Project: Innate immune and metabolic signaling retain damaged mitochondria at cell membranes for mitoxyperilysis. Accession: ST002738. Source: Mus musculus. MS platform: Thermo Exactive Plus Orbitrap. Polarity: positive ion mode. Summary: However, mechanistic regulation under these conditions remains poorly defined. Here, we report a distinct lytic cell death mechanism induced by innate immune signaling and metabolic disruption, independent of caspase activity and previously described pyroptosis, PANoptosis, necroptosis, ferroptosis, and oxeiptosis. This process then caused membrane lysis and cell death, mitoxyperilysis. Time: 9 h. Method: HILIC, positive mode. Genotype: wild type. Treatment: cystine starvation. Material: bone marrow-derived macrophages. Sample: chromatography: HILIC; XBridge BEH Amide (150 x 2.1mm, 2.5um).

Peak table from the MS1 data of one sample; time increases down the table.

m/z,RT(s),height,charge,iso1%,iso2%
400.1532,1102,5.0e5,-,-,-
643.5121,1102,3.6e5,-,-,-
583.1752,1102,3.2e5,-,-,-
338.1815,1102,3.2e5,-,-,-
482.1570,1102,3.1e5,-,-,-
451.9924,1102,2.9e5,-,-,-
450.0253,1102,2.6e5,-,-,-
564.1596,1102,2.4e5,-,-,-
225.0343,1104,3.2e6,-,-,-
365.1044,1104,3.2e6,1,13,-
512.0138,1104,9.5e5,-,-,-
698.0001,1104,8.2e5,-,-,-
274.1868,1104,8.0e5,-,-,-
647.5046,1104,6.9e5,-,-,-
780.0021,1104,6.4e5,-,-,-
364.0643,1104,5.7e5,-,-,-
811.5104,1104,5.3e5,-,-,-
606.5042,1104,5.3e5,-,-,-
565.5025,1104,5.3e5,-,-,-
296.1684,1104,5.0e5,-,-,-
862.0046,1104,4.9e5,-,-,-
271.0771,1104,4.8e5,-,-,-
435.0831,1104,4.5e5,-,-,-
852.5105,1104,4.4e5,-,-,-
729.5080,1104,4.0e5,-,-,-
353.0801,1104,3.3e5,-,-,-
707.9483,1104,2.6e5,-,-,-
247.9539,1104,2.3e5,-,-,-
237.9960,1106,2.1e6,-,-,-
463.9762,1106,1.4e6,-,-,-
136.0481,1106,1.3e6,-,-,-
259.9779,1106,1.3e6,-,-,-
627.9788,1106,1.0e6,-,-,-
653.4967,1106,9.6e5,-,-,-
216.0142,1106,9.4e5,-,-,-
735.4993,1106,9.3e5,-,-,-
359.9911,1106,9.1e5,-,-,-
299.9701,1106,8.8e5,-,-,-
709.9833,1106,8.6e5,-,-,-
530.4934,1106,7.6e5,-,-,-
